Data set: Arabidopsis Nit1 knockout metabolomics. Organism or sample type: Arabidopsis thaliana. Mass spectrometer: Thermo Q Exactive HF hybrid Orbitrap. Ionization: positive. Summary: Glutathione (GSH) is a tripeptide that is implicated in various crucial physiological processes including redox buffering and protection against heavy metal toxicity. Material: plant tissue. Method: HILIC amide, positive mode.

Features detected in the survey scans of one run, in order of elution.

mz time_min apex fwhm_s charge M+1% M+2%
83.768 9.75 1.0e6 2 - - -
184.066 9.75 9.7e5 6 - - -
184.065 9.75 9.7e5 13 - - -
304.162 9.76 3.0e6 2 - - -
285.120 9.76 9.7e5 3 - - -
489.115 9.76 1.4e6 2 - - -
365.156 9.77 1.2e6 5 1 14 -
276.156 9.77 1.2e6 4 - - -
251.160 9.78 2.0e6 4 1 10 -
251.167 9.78 1.1e6 3 2 32 -
444.236 9.78 9.7e5 2 2 53 -
147.077 9.79 7.4e6 13 - - -
102.055 9.79 3.4e6 5 - - -
233.125 9.79 2.2e6 2 - - -
265.140 9.79 1.5e6 3 1 9 -
301.654 9.79 1.4e6 2 2 19 -
420.162 9.79 1.2e6 2 - - -
309.166 9.80 1.7e6 3 1 13 -
314.135 9.80 1.5e6 2 - - -
301.224 9.80 1.3e6 2 - - -
662.215 9.81 1.9e6 3 1 31 -
168.066 9.82 4.3e6 3 1 8 -
608.090 9.82 2.6e6 3 1 16 -
133.028 9.82 2.9e6 1 - - -
96.045 9.82 1.8e6 4 - - -
207.098 9.82 1.4e6 3 - - -
126.055 9.83 1.7e6 4 1 9 -
144.066 9.84 4.8e6 4 1 5 -
98.060 9.84 1.1e6 8 - - -
262.140 9.84 2.5e6 3 1 11 -
290.146 9.84 1.1e6 2 - - -
102.055 9.86 1.9e6 2 - - -
251.160 9.86 1.7e6 3 1 10 -
298.188 9.88 1.9e6 3 1 14 -
210.061 9.88 1.2e6 5 1 6 -
88.076 9.88 5.1e6 6 - - -
339.140 9.88 3.8e6 8 1 15 2
187.000 9.88 3.5e6 6 1 4 -
123.055 9.88 2.7e6 5 - - -
74.097 9.88 2.3e6 12 - - -
84.045 9.88 2.2e6 6 - - -
148.060 9.88 2.0e6 32 - - -
340.081 9.88 1.3e6 2 - - -
134.045 9.88 1.3e6 19 - - -
128.071 9.88 9.9e5 35 - - -
118.086 9.89 3.4e6 4 - - -
359.085 9.89 2.4e6 3 1 10 -
102.055 9.89 2.2e6 4 - - -
469.215 9.89 1.3e6 2 1 16 -
136.062 9.89 1.3e6 5 1 12 -
235.093 9.89 1.1e6 10 - - -
323.109 9.91 2.3e6 3 1 13 -
486.146 9.91 3.5e6 3 1 21 5
74.097 9.92 2.0e6 3 - - -
293.700 9.92 1.7e6 3 2 31 -
428.037 9.93 2.6e6 6 1 12 -
309.166 9.93 2.3e6 5 1 12 -
295.150 9.94 4.9e6 4 1 11 -
390.080 9.94 2.9e6 3 1 14 -
433.122 9.94 1.7e6 5 1 18 -
318.059 9.94 1.2e6 3 1 10 -
123.055 9.95 2.1e6 7 - - -
84.045 9.95 2.0e6 2 - - -
118.065 9.95 1.7e6 13 - - -
348.069 9.95 1.2e6 4 1 12 -
414.125 9.95 1.6e6 2 1 20 -
455.151 9.95 1.4e6 3 1 14 -
88.076 9.96 5.2e6 5 - - -
444.135 9.96 3.4e6 3 1 19 5
378.225 9.96 1.9e6 3 2 39 -
74.097 9.97 2.2e6 9 1 3 -
205.082 9.98 2.1e6 10 - - -
147.077 9.99 6.8e6 2 - - -
261.037 9.99 4.3e6 3 1 7 -
471.146 9.99 3.1e6 2 - - -
375.080 9.99 2.3e6 2 - - -
84.045 9.99 2.0e6 3 - - -
302.087 9.99 1.6e6 7 - - -
140.034 9.99 1.2e6 6 - - -
196.064 9.99 1.1e6 16 - - -
357.062 9.99 1.0e6 9 1 17 -
633.235 9.99 9.8e5 2 - - -
422.036 9.99 7.3e6 2 1 11 -
102.055 9.99 1.9e6 7 - - -
318.130 9.99 1.7e6 3 - - -
164.074 9.99 1.0e6 5 - - -
185.092 10.00 2.2e6 2 - - -
158.081 10.00 1.2e6 2 - - -
76.287 10.00 1.2e6 2 - - -
82.537 10.01 4.3e6 2 - - -
76.036 10.01 2.3e6 2 - - -
370.702 10.01 1.7e6 2 2 36 -
123.040 10.01 3.2e6 1 - - -
218.187 10.01 1.5e6 2 - - -
435.122 10.01 1.1e6 1 - - -
242.000 10.02 8.8e6 2 1 23 27
111.010 10.02 7.2e6 4 1 5 4
94.045 10.02 6.3e6 2 - - -
129.020 10.02 5.3e6 3 1 9 -
589.032 10.02 4.5e6 2 1 31 21
223.989 10.02 4.2e6 2 1 22 26
192.062 10.02 3.3e6 2 1 11 -
455.235 10.02 2.6e6 2 1 21 -
355.981 10.02 1.5e6 2 - - -
293.182 10.02 1.4e6 8 - - -
171.044 10.02 1.3e6 2 - - -
91.542 10.02 1.2e6 3 - - -
82.014 10.02 1.2e6 2 - - -
83.536 10.02 1.2e6 2 - - -
337.970 10.02 1.1e6 2 - - -
155.030 10.02 1.1e6 2 - - -
83.038 10.02 9.9e5 3 - - -
202.192 10.02 9.8e5 3 - - -
82.537 10.03 7.8e6 2 - - -
202.997 10.03 3.3e6 3 1 10 14
221.008 10.03 1.3e6 2 - - -
316.978 10.03 1.1e6 2 - - -
170.046 10.03 9.8e5 2 - - -
427.096 10.05 1.5e6 3 1 14 -
88.076 10.06 5.1e6 3 - - -
112.112 10.06 3.8e6 2 - - -
123.055 10.06 1.8e6 3 - - -
318.068 10.10 3.1e6 2 2 33 -
72.081 10.10 2.5e6 7 - - -
635.129 10.10 1.5e6 2 1 42 24
380.197 10.10 1.4e6 3 1 18 -
466.204 10.11 8.7e6 3 1 18 3
175.119 10.11 8.2e6 3 1 7 -
112.112 10.11 5.3e6 3 1 6 -
88.076 10.11 5.1e6 4 - - -
156.077 10.11 3.7e6 3 1 5 6
147.076 10.11 3.5e6 10 1 7 -
147.163 10.11 2.5e6 8 1 10 -
275.208 10.11 2.4e6 3 1 10 -
337.172 10.11 2.2e6 3 1 14 -
131.129 10.11 2.1e6 14 - - -
84.045 10.11 2.1e6 7 - - -
308.081 10.11 2.1e6 3 2 25 -
102.055 10.11 2.0e6 2 - - -
318.130 10.11 2.0e6 3 1 16 -
218.187 10.11 2.0e6 3 - - -
261.192 10.11 1.7e6 3 1 10 -
309.130 10.11 1.6e6 3 1 10 -
326.127 10.11 1.6e6 3 - - -
164.074 10.11 1.2e6 9 - - -
130.142 10.11 1.1e6 5 - - -
295.150 10.11 1.0e6 3 - - -
278.573 10.13 1.1e6 3 2 24 -
744.084 10.13 1.0e6 3 1 25 -
112.112 10.15 2.9e6 6 - - -
123.055 10.15 2.5e6 3 1 10 -
84.045 10.15 1.8e6 2 - - -
118.086 10.16 3.1e6 9 - - -
74.097 10.16 2.1e6 5 - - -
128.019 10.16 3.4e6 7 - - -
388.110 10.16 9.9e5 2 2 28 -
88.076 10.17 5.6e6 4 - - -
84.045 10.18 2.0e6 8 - - -
234.182 10.18 1.8e6 5 - - -
74.097 10.20 1.8e6 2 - - -
130.050 10.21 4.0e6 7 - - -
123.055 10.21 2.4e6 9 - - -
536.183 10.21 2.3e6 2 1 19 5
263.088 10.21 2.2e6 8 1 10 -
116.071 10.21 1.5e6 38 1 7 -
118.086 10.22 3.2e6 4 - - -
102.055 10.22 2.0e6 2 - - -
141.001 10.23 2.1e6 86 1 8 -
88.076 10.24 6.0e6 3 - - -
88.076 10.26 5.9e6 2 - - -
102.055 10.27 2.0e6 13 - - -
125.986 10.27 9.8e5 3 - - -
118.086 10.29 3.1e6 6 - - -
84.960 10.29 1.3e6 3 - - -
151.035 10.29 3.7e6 8 - - -
112.112 10.31 5.6e6 3 - - -
88.076 10.32 5.5e6 4 - - -
143.997 10.32 5.1e6 2 - - -
72.081 10.32 2.8e6 5 - - -
74.097 10.32 2.1e6 3 - - -
255.944 10.32 1.8e6 7 - - -
99.531 10.32 9.8e5 2 - - -
168.016 10.32 9.7e5 8 - - -
214.918 10.32 1.8e6 5 - - -
74.097 10.35 2.4e6 2 - - -
118.065 10.35 1.7e6 2 - - -
185.024 10.35 1.4e6 8 1 5 -
118.086 10.36 3.0e6 3 - - -
112.112 10.37 5.0e6 6 - - -
72.081 10.37 3.0e6 4 1 4 -
72.081 10.39 2.6e6 16 1 5 -
74.097 10.39 2.1e6 3 - - -
84.045 10.40 2.1e6 5 - - -
118.065 10.40 1.8e6 5 - - -
84.045 10.43 1.9e6 2 - - -
146.159 10.43 1.5e6 11 - - -
203.223 10.44 2.7e6 13 - - -
118.086 10.45 3.0e6 7 - - -
309.222 10.45 1.0e6 16 1 13 -
123.055 10.46 2.4e6 4 - - -
74.097 10.46 2.1e6 16 - - -
88.076 10.47 6.4e6 8 - - -
84.045 10.47 2.2e6 5 - - -
102.055 10.47 2.0e6 5 - - -
61.040 10.47 1.3e6 58 - - -
128.071 10.47 9.9e5 27 - - -
308.218 10.51 7.7e6 18 - - -
84.960 10.51 4.6e6 4 - - -
112.112 10.51 4.5e6 7 - - -
163.133 10.51 2.4e6 160 - - -
118.086 10.52 3.2e6 6 - - -
130.050 10.52 2.9e6 12 - - -
84.960 10.54 3.8e6 8 - - -
118.065 10.55 1.7e6 3 - - -
84.045 10.55 1.9e6 4 - - -
130.050 10.56 3.1e6 11 - - -
118.065 10.58 1.7e6 2 - - -
118.086 10.59 3.5e6 6 - - -
123.055 10.59 2.1e6 4 - - -
102.055 10.63 1.8e6 4 - - -
88.076 10.63 6.5e6 5 - - -
123.055 10.63 2.2e6 6 - - -
84.960 10.66 2.3e6 2 - - -
74.060 10.67 1.3e6 3 - - -
88.076 10.69 6.0e6 2 - - -
102.055 10.69 1.8e6 6 - - -
61.040 10.71 1.5e6 12 - - -
88.076 10.72 6.3e6 2 - - -
118.086 10.72 3.3e6 9 - - -
74.060 10.72 1.5e6 19 - - -
84.045 10.72 2.1e6 9 - - -
118.065 10.72 1.7e6 2 - - -
130.050 10.78 2.9e6 9 - - -
232.120 10.80 1.5e6 131 - - -
125.986 10.81 4.2e6 19 - - -
129.139 10.81 3.9e6 5 - - -
74.097 10.81 2.0e6 6 - - -
102.055 10.81 1.7e6 8 - - -
61.040 10.82 1.6e6 13 - - -
88.076 10.84 6.5e6 5 - - -
116.071 10.84 1.1e6 7 1 9 -
84.045 10.87 2.1e6 15 - - -
118.065 10.87 1.6e6 7 - - -
123.055 10.87 1.8e6 6 - - -
118.086 10.91 3.3e6 4 - - -
123.055 10.92 1.7e6 5 - - -
129.139 10.93 3.6e6 12 - - -
130.050 10.93 3.4e6 54 - - -
102.055 10.93 1.6e6 3 - - -
147.076 10.94 1.0e6 109 1 8 -
74.097 10.94 1.9e6 4 - - -
84.960 10.96 1.5e6 2 - - -
102.055 11.00 1.6e6 2 1 6 -
74.060 11.02 1.3e6 2 - - -
118.086 11.03 3.6e6 6 1 7 -
84.045 11.03 2.2e6 3 1 6 -
118.065 11.03 1.8e6 13 - - -
102.055 11.03 1.7e6 3 - - -
123.055 11.03 1.7e6 5 1 7 -
116.071 11.03 1.2e6 31 - - -
88.076 11.03 6.9e6 14 1 6 -
74.097 11.03 2.1e6 8 - - -
61.040 11.07 1.4e6 2 - - -
118.086 11.09 3.2e6 3 - - -
88.076 11.10 7.0e6 13 - - -
84.045 11.11 1.9e6 6 - - -
123.055 11.11 1.5e6 5 - - -
74.060 11.11 1.2e6 4 - - -
129.139 11.12 2.8e6 11 - - -
112.112 11.12 1.0e6 8 - - -
118.065 11.17 1.7e6 5 - - -
84.045 11.20 2.0e6 5 - - -
123.055 11.20 1.5e6 9 - - -
74.060 11.20 1.3e6 4 - - -
84.960 11.20 1.0e6 34 - - -
118.086 11.20 3.8e6 3 - - -
102.055 11.20 1.7e6 13 - - -
118.065 11.23 1.5e6 3 - - -
118.086 11.24 3.5e6 2 - - -
84.045 11.24 2.0e6 2 - - -
61.040 11.24 1.8e6 6 - - -
74.097 11.24 2.1e6 10 1 6 -
84.045 11.25 1.7e6 4 - - -
118.086 11.27 3.3e6 2 - - -
141.001 11.27 2.2e6 32 - - -
125.986 11.29 1.8e6 5 - - -
129.139 11.29 1.3e6 3 - - -
61.040 11.30 1.7e6 3 - - -
102.055 11.30 1.7e6 5 - - -
118.065 11.30 1.6e6 7 - - -
74.060 11.30 1.3e6 9 - - -
74.097 11.33 1.9e6 5 - - -
61.040 11.33 1.8e6 4 - - -
123.055 11.33 1.3e6 4 - - -
132.048 11.33 1.1e6 57 - - -
88.076 11.34 7.1e6 6 - - -
84.045 11.34 2.3e6 2 - - -
102.055 11.34 1.6e6 2 1 7 -
74.097 11.36 1.9e6 9 - - -
118.086 11.38 3.6e6 7 - - -
118.065 11.38 1.6e6 2 - - -
123.055 11.39 1.4e6 15 - - -
84.045 11.41 1.8e6 3 - - -
214.080 11.41 1.0e6 16 - - -
61.040 11.42 1.8e6 3 - - -
88.076 11.44 7.3e6 3 - - -
74.060 11.44 1.2e6 8 - - -
118.065 11.45 1.6e6 11 - - -
118.086 11.45 4.3e6 4 - - -
125.986 11.45 1.8e6 20 - - -
102.055 11.46 1.6e6 7 - - -
118.086 11.48 3.5e6 2 - - -
88.076 11.52 7.3e6 9 - - -
84.045 11.52 2.3e6 3 - - -
61.040 11.52 1.9e6 4 - - -
74.097 11.52 1.8e6 4 - - -
202.126 11.52 1.5e6 193 - - -
61.040 11.55 1.8e6 2 - - -
74.097 11.56 2.0e6 7 - - -
191.122 11.56 9.7e5 56 - - -
61.040 11.57 1.8e6 2 - - -
102.055 11.57 1.7e6 6 - - -
118.086 11.58 4.3e6 7 - - -
259.148 11.60 1.2e6 66 - - -
118.065 11.61 1.4e6 4 - - -
102.055 11.62 1.5e6 7 - - -
118.086 11.64 3.8e6 7 - - -
84.045 11.67 2.0e6 6 - - -
118.065 11.67 1.7e6 3 - - -
158.027 11.70 5.9e6 146 1 6 -
123.055 11.72 1.1e6 4 - - -
88.076 11.76 7.0e6 6 - - -
118.086 11.76 3.4e6 3 - - -
84.045 11.76 2.0e6 3 - - -
74.060 11.79 1.1e6 7 - - -
141.001 11.80 2.1e6 38 - - -
61.040 11.81 2.0e6 2 - - -
118.065 11.81 1.6e6 8 - - -
88.076 11.82 6.8e6 3 - - -
118.086 11.82 3.5e6 4 - - -
74.097 11.82 1.9e6 8 - - -
102.055 11.82 1.4e6 14 - - -
123.055 11.82 1.2e6 8 - - -
125.986 11.82 1.1e6 24 - - -
116.071 11.82 9.9e5 7 - - -
84.045 11.83 1.9e6 3 - - -
74.097 11.88 1.8e6 5 - - -
88.076 11.89 6.8e6 6 - - -
61.040 11.89 1.9e6 5 - - -
118.065 11.89 1.7e6 12 - - -
123.055 11.89 1.1e6 9 - - -
118.086 11.90 3.2e6 4 - - -
74.060 11.93 1.0e6 5 - - -
163.133 11.96 2.4e6 54 - - -
61.040 11.99 1.9e6 6 - - -
84.045 11.99 1.8e6 7 - - -
74.097 12.00 1.9e6 4 - - -
102.055 12.01 1.2e6 1 - - -
88.076 12.05 6.8e6 9 - - -
118.086 12.05 3.6e6 11 - - -
74.097 12.05 1.9e6 3 - - -
102.055 12.05 1.4e6 5 - - -
146.081 12.05 1.3e6 7 - - -
74.060 12.05 1.1e6 12 1 4 -
61.040 12.06 1.8e6 3 - - -
74.097 12.09 1.8e6 2 - - -
118.065 12.10 1.7e6 6 - - -
88.076 12.11 6.2e6 4 - - -
84.045 12.12 1.7e6 10 - - -
102.055 12.13 1.2e6 10 - - -
118.065 12.14 1.8e6 6 - - -
88.076 12.15 6.3e6 3 - - -
118.086 12.15 3.2e6 8 - - -
88.076 12.21 6.5e6 8 - - -
61.040 12.21 2.1e6 7 - - -
74.060 12.21 1.1e6 7 - - -
74.097 12.23 1.4e6 2 - - -
61.040 12.26 1.9e6 5 - - -
74.097 12.26 1.8e6 2 - - -
84.045 12.26 1.5e6 7 - - -
146.165 12.27 8.4e6 6 - - -
118.086 12.31 3.2e6 5 - - -
146.081 12.33 1.3e6 17 - - -
102.055 12.33 1.0e6 5 - - -
61.040 12.34 1.8e6 5 - - -
118.086 12.38 3.0e6 2 - - -
146.165 12.39 8.4e6 15 - - -
88.076 12.39 6.1e6 6 - - -
74.097 12.39 1.9e6 6 - - -
130.050 12.39 2.6e6 31 - - -
102.055 12.39 9.6e5 2 - - -
100.076 12.42 8.1e6 149 - - -
163.133 12.44 2.5e6 7 - - -
118.086 12.45 3.2e6 4 - - -
88.076 12.48 5.9e6 9 - - -
61.040 12.48 1.8e6 4 - - -
74.097 12.48 1.8e6 10 - - -
102.055 12.48 9.9e5 6 - - -
163.133 12.53 2.4e6 72 - - -
102.055 12.54 9.9e5 2 - - -
